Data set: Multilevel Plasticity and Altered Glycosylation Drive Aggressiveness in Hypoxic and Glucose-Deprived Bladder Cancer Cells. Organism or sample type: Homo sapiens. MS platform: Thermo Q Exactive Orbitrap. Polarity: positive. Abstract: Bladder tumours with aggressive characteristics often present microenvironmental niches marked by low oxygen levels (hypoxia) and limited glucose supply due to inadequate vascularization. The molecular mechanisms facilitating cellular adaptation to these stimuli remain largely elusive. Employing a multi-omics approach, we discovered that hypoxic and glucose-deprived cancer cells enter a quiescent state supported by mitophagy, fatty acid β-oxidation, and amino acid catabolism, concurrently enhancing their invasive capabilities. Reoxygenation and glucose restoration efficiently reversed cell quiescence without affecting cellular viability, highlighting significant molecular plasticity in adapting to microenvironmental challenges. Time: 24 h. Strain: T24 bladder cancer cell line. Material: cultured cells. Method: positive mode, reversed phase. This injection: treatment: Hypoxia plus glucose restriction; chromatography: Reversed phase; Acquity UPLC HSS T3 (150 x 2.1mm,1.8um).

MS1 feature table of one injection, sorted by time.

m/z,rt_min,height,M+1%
344.2277,14.13,3.9e4,-
136.0278,14.15,3.2e5,-
149.0599,14.15,5.8e4,-
171.1380,14.15,5.3e4,-
270.3154,14.17,7.1e4,-
534.5327,14.17,7.0e4,-
608.4921,14.17,5.3e4,-
139.0747,14.17,4.2e4,-
168.1383,14.17,4.1e4,-
189.1102,14.19,4.8e4,-
149.1173,14.22,4.9e4,-
178.1589,14.22,4.5e4,-
91.0548,14.22,3.9e4,-
569.5304,14.24,4.3e4,-
121.9663,14.24,4.2e4,-
371.3156,14.24,3.9e4,-
612.1811,14.26,2.3e5,-
103.0951,14.26,5.3e4,-
515.4281,14.26,4.3e4,-
422.3780,14.26,4.2e4,-
86.0971,14.29,4.5e4,-
302.1442,14.29,4.0e4,-
89.0603,14.31,5.1e4,-
129.0911,14.31,4.4e4,-
748.5250,14.33,1.0e5,53
344.2277,14.33,5.1e4,-
767.5389,14.33,5.0e4,-
794.6021,14.33,4.8e4,-
470.3783,14.33,4.5e4,-
177.1023,14.33,4.3e4,-
130.1541,14.33,3.9e4,-
129.1105,14.35,6.0e4,-
772.6138,14.35,4.9e4,-
114.1241,14.35,4.7e4,-
613.1806,14.38,9.9e4,-
84.5078,14.38,5.8e4,-
157.0835,14.38,5.2e4,-
199.1301,14.38,4.8e4,-
291.2528,14.38,4.6e4,-
574.5548,14.38,4.0e4,-
783.5699,14.40,3.1e5,-
784.5820,14.40,2.8e5,-
690.5403,14.40,8.1e4,-
174.0908,14.40,6.1e4,-
503.4267,14.40,5.1e4,-
172.1155,14.40,4.8e4,-
137.0595,14.40,4.2e4,-
811.5995,14.42,5.1e4,-
190.1224,14.42,4.2e4,-
781.5548,14.44,4.8e4,-
118.0865,14.47,1.1e5,-
684.5596,14.47,5.4e4,-
745.5919,14.49,6.0e4,-
139.0611,14.49,5.0e4,-
174.1891,14.49,4.4e4,-
471.4755,14.49,3.5e4,-
720.5864,14.51,8.8e4,-
640.5350,14.51,5.5e4,-
816.5874,14.51,5.3e4,-
607.5280,14.51,4.8e4,-
199.1693,14.51,4.7e4,-
206.0997,14.53,5.3e4,-
137.1070,14.53,4.4e4,-
744.5883,14.56,1.2e5,-
150.0434,14.56,4.2e4,-
190.9572,14.58,5.9e4,-
105.0703,14.58,4.5e4,-
130.1642,14.58,4.2e4,-
283.1750,14.58,4.1e4,-
196.1261,14.58,3.9e4,-
689.5574,14.60,5.9e4,-
522.5327,14.60,5.3e4,-
632.5409,14.60,4.9e4,-
592.4606,14.60,4.7e4,-
177.1023,14.60,4.4e4,-
86.0971,14.60,4.3e4,-
552.4840,14.62,8.3e4,-
477.4289,14.62,3.8e4,-
788.6104,14.65,2.5e5,-
563.5215,14.65,1.0e5,-
579.5148,14.65,7.7e4,-
510.5043,14.65,5.4e4,-
151.0368,14.65,4.9e4,-
472.4875,14.65,4.9e4,-
547.5456,14.65,4.9e4,-
189.1102,14.65,4.1e4,-
153.0908,14.65,3.7e4,-
136.0046,14.67,2.8e5,-
551.4275,14.67,5.1e4,-
633.5034,14.67,4.2e4,-
149.1173,14.67,4.1e4,-
242.2841,14.67,3.8e4,-
566.4467,14.67,3.7e4,-
506.5011,14.69,4.5e4,-
115.0757,14.69,4.4e4,-
161.1324,14.71,4.8e4,-
166.0486,14.71,4.0e4,-
101.0795,14.71,3.8e4,-
148.1121,14.74,5.1e4,-
175.0814,14.74,4.6e4,-
426.4094,14.74,3.9e4,-
585.5058,14.76,2.7e5,-
767.5393,14.76,3.8e4,-
130.1228,14.80,1.2e5,-
546.5330,14.80,4.9e4,-
124.0760,14.80,4.3e4,-
560.5398,14.80,4.2e4,-
635.5196,14.80,3.8e4,-
114.0592,14.83,4.4e4,-
134.0604,14.83,4.4e4,-
149.9882,14.85,4.8e4,-
199.1694,14.85,3.9e4,-
111.1172,14.85,3.9e4,-
908.2346,14.85,3.8e4,-
90.0749,14.87,5.3e4,-
835.6014,14.87,4.8e4,-
603.5161,14.87,4.7e4,-
130.1197,14.87,4.7e4,-
591.5154,14.89,6.1e4,-
156.0515,14.92,9.8e4,-
718.5360,14.92,4.4e4,-
136.0380,14.94,2.6e5,-
159.1573,14.94,4.7e4,-
214.1261,14.96,4.9e4,-
125.0599,14.98,4.9e4,-
535.5447,14.98,4.7e4,-
161.1324,14.98,4.5e4,-
135.0135,15.01,4.8e4,-
90.0920,15.01,4.4e4,-
153.1274,15.01,4.1e4,-
125.0001,15.01,3.5e4,-
149.1173,15.03,4.7e4,-
617.4731,15.03,4.6e4,-
174.1355,15.03,4.3e4,-
157.0834,15.03,4.1e4,-
190.1225,15.03,3.8e4,-
302.1443,15.03,3.5e4,-
166.0487,15.05,3.4e4,-
834.2375,15.07,7.3e4,-
720.5520,15.10,8.4e4,-
174.0916,15.10,6.1e4,-
371.3154,15.10,4.9e4,-
472.4878,15.10,4.7e4,-
344.2277,15.10,4.2e4,-
114.1241,15.10,4.1e4,-
716.5568,15.12,6.9e4,-
607.5295,15.12,6.0e4,-
608.5416,15.12,5.6e4,-
251.0468,15.12,4.5e4,-
493.4598,15.12,4.4e4,-
151.0368,15.12,4.3e4,-
503.4816,15.12,4.0e4,-
566.4467,15.12,3.9e4,-
707.5398,15.14,2.3e5,-
594.5270,15.14,1.9e5,33
834.5979,15.14,8.3e4,-
763.5926,15.14,6.3e4,-
718.5361,15.14,5.1e4,-
223.0964,15.14,4.6e4,-
139.0747,15.14,4.2e4,-
467.4442,15.14,3.7e4,-
678.5044,15.16,9.1e4,-
716.5209,15.16,7.3e4,-
486.4095,15.16,5.7e4,-
512.4758,15.16,5.1e4,-
449.3974,15.16,5.0e4,-
689.5567,15.16,4.8e4,-
470.3784,15.16,4.3e4,-
606.5268,15.19,1.4e5,-
774.5979,15.19,6.0e4,-
569.5308,15.19,4.0e4,-
136.0336,15.23,8.2e4,-
85.0848,15.25,6.0e4,-
124.0760,15.25,5.2e4,-
86.0971,15.25,4.9e4,-
178.0321,15.25,4.8e4,-
174.1891,15.25,4.4e4,-
136.0050,15.30,1.8e5,-
136.0280,15.32,3.1e5,-
550.5103,15.34,2.6e5,-
833.2383,15.34,9.4e4,-
84.5090,15.34,7.9e4,-
630.5262,15.34,7.3e4,-
136.0016,15.34,6.2e4,-
481.4414,15.34,4.7e4,-
154.1227,15.34,4.4e4,-
242.2841,15.34,3.7e4,-
862.6219,15.37,3.2e5,47
582.5272,15.37,2.6e5,40
528.4991,15.37,1.4e5,-
789.6164,15.37,1.3e5,-
747.6073,15.37,8.5e4,-
512.4758,15.37,8.4e4,-
708.5426,15.37,6.5e4,-
628.5111,15.37,5.9e4,-
812.6136,15.37,5.3e4,-
601.4992,15.37,4.8e4,-
721.5913,15.37,4.8e4,-
500.4252,15.37,4.4e4,-
291.2527,15.37,4.4e4,-
736.5732,15.37,4.0e4,-
749.5288,15.37,3.9e4,-
785.5861,15.39,1.4e5,-
884.6034,15.39,5.9e4,-
186.2218,15.39,4.5e4,-
89.0603,15.39,3.9e4,-
670.4667,15.41,8.2e4,-
314.1465,15.41,5.6e4,-
440.4250,15.41,4.6e4,-
125.0001,15.41,4.4e4,-
632.5418,15.41,4.2e4,-
344.2279,15.41,4.1e4,-
90.0749,15.41,4.0e4,-
172.1155,15.41,3.9e4,-
136.0058,15.43,1.6e5,-
510.5037,15.43,4.6e4,-
592.4601,15.43,4.0e4,-
704.5218,15.46,1.4e5,-
110.0604,15.46,5.6e4,-
704.5767,15.48,3.1e5,-
171.0991,15.50,2.6e5,-
533.4547,15.50,2.5e5,-
754.5341,15.50,2.5e5,-
128.0820,15.52,3.2e5,-
179.1179,15.52,2.8e5,-
165.1136,15.52,2.6e5,-
132.0809,15.52,2.5e5,-
88.1127,15.52,2.4e5,-
305.1569,15.52,2.2e5,-
141.1135,15.52,2.1e5,-
90.0920,15.52,2.1e5,-
142.0975,15.52,2.0e5,-
125.0824,15.52,1.9e5,-
100.0875,15.52,1.9e5,-
161.1074,15.52,1.7e5,-
160.0790,15.52,1.1e5,-
161.0243,15.52,1.0e5,-
169.0457,15.52,9.8e4,-
140.0430,15.52,9.1e4,-
137.9985,15.55,3.1e5,-
185.0235,15.55,3.0e5,-
171.0057,15.55,2.8e5,-
344.8753,15.55,2.7e5,-
433.8553,15.55,2.7e5,-
400.8770,15.55,2.6e5,-
372.8823,15.55,2.6e5,-
434.8522,15.55,2.4e5,-
232.9281,15.55,2.0e5,-
401.8742,15.55,2.0e5,-
229.8931,15.55,1.8e5,-
273.9547,15.55,1.8e5,-
295.9685,15.55,1.8e5,-
341.9296,15.55,1.4e5,-
162.0088,15.55,1.4e5,-
496.8227,15.55,1.2e5,-
300.2016,15.55,1.2e5,-
257.9771,15.55,1.2e5,-
168.9805,15.55,1.1e5,-
258.0648,15.55,1.1e5,-
241.9642,15.55,1.1e5,-
71.9526,15.55,9.8e4,-
127.0732,15.55,9.6e4,-
111.5412,15.55,9.5e4,-
128.1435,15.55,8.5e4,-
103.0324,15.55,8.4e4,-
339.9036,15.57,3.3e5,-
104.0308,15.57,3.0e5,-
110.0235,15.57,2.8e5,-
96.9724,15.57,2.6e5,-
400.8403,15.57,2.6e5,-
233.9148,15.57,2.5e5,-
181.0285,15.57,2.4e5,-
186.9811,15.57,2.3e5,-
428.8351,15.57,1.7e5,-
102.5330,15.57,1.7e5,-
140.9958,15.57,1.6e5,-
468.8287,15.57,1.6e5,-
94.5474,15.57,1.5e5,-
132.5366,15.57,1.5e5,-
120.5279,15.57,1.4e5,-
326.8842,15.57,1.4e5,-
338.8696,15.57,1.4e5,-
285.8578,15.57,1.1e5,-
214.0149,15.57,1.0e5,-
158.0363,15.57,9.1e4,-
195.0200,15.57,9.1e4,-
173.9294,15.57,8.9e4,-
117.9599,15.59,2.7e5,-
99.5128,15.59,2.2e5,-
269.9210,15.59,1.4e5,-
98.5155,15.59,1.2e5,-
209.9461,15.59,1.1e5,-
100.5105,15.59,1.0e5,-
155.0539,15.59,9.4e4,-
126.0055,15.59,9.0e4,-
111.5223,15.59,8.7e4,-
295.9313,15.59,7.2e4,-
114.0175,15.61,2.9e5,-
95.0445,15.61,2.8e5,-
129.0524,15.61,2.5e5,-
94.5460,15.61,2.4e5,-
162.9845,15.61,2.3e5,-
123.9550,15.61,2.3e5,-
158.9861,15.61,2.2e5,-
93.5045,15.61,2.0e5,-
243.9216,15.61,1.9e5,-
215.1254,15.61,1.8e5,-
171.9850,15.61,1.7e5,-
125.9538,15.61,1.7e5,-
94.5029,15.61,1.6e5,-
130.9774,15.61,1.5e5,-
121.0400,15.61,1.5e5,-
115.0159,15.61,1.5e5,-
92.5229,15.61,1.4e5,-
102.5097,15.61,1.4e5,-
286.8548,15.61,1.4e5,-
327.8810,15.61,1.3e5,-
141.0508,15.61,1.2e5,-
90.5077,15.61,1.2e5,-
164.9815,15.61,1.2e5,-
102.0068,15.61,1.1e5,-
279.9108,15.61,1.1e5,-
101.9850,15.61,1.1e5,-
102.0616,15.61,1.0e5,-
284.9480,15.61,1.0e5,-
153.9486,15.61,8.7e4,-
166.9909,15.63,2.7e5,-
196.0169,15.63,2.6e5,-
146.1653,15.63,2.6e5,-
121.9664,15.63,2.3e5,-
192.9764,15.63,2.1e5,-
149.9529,15.63,2.0e5,-
327.9181,15.63,1.9e5,-
130.4920,15.63,1.7e5,-
173.9980,15.63,1.6e5,-
110.5190,15.63,1.5e5,-
299.9232,15.63,1.4e5,-
116.0022,15.63,1.4e5,-
83.5177,15.63,1.3e5,-
417.8466,15.63,1.3e5,-
151.9497,15.63,1.2e5,-
194.9753,15.63,1.2e5,-
156.0106,15.63,1.2e5,-
166.9547,15.63,1.1e5,-
105.9542,15.63,1.1e5,-
100.0148,15.63,1.1e5,-
105.4925,15.63,1.1e5,-
197.0373,15.63,1.1e5,-
258.8970,15.63,1.1e5,-
103.5081,15.63,1.0e5,-
298.9250,15.63,9.2e4,-
109.0202,15.63,9.2e4,-
91.0251,15.63,8.8e4,-
200.9959,15.63,8.1e4,-
71.9410,15.63,7.5e4,-
104.0091,15.65,3.2e5,-
168.9668,15.65,3.1e5,-
90.0089,15.65,3.0e5,-
233.9667,15.65,2.9e5,-
249.9385,15.65,2.5e5,-
103.9560,15.65,2.3e5,-
207.9978,15.65,2.3e5,-
209.9934,15.65,2.2e5,-
260.9515,15.65,2.2e5,-
203.2231,15.65,2.1e5,-
221.9439,15.65,2.1e5,-
232.9567,15.65,2.0e5,-
123.9647,15.65,1.1e5,-
193.0065,15.65,9.8e4,-
74.5313,15.65,7.4e4,-
149.0298,15.65,6.9e4,-
235.9927,15.67,2.4e5,-
143.0333,15.67,2.4e5,-
180.0028,15.67,2.3e5,-
150.5213,15.67,2.2e5,-
99.0124,15.67,1.7e5,-
181.9777,15.67,1.2e5,-
330.8614,15.67,1.2e5,-
202.9420,15.67,9.7e4,-
84.0120,15.67,9.3e4,-
88.5097,15.69,3.4e5,-
143.0455,15.69,3.1e5,-
195.9936,15.69,2.6e5,-
245.0029,15.69,1.2e5,-
300.9505,15.69,1.1e5,-
216.9542,15.69,1.0e5,-
260.9748,15.69,1.0e5,-
110.0511,15.69,1.0e5,-
124.9565,15.69,9.2e4,-
174.0707,15.69,8.6e4,-
139.0205,15.69,6.5e4,-
307.9223,15.71,2.7e5,-
218.9515,15.71,2.5e5,-
224.9562,15.71,2.4e5,-
83.0611,15.71,2.0e5,-
136.0171,15.71,1.2e5,-
279.9275,15.71,1.2e5,-
224.0117,15.71,1.0e5,-
83.0395,15.71,9.8e4,-
144.0367,15.73,2.9e5,-
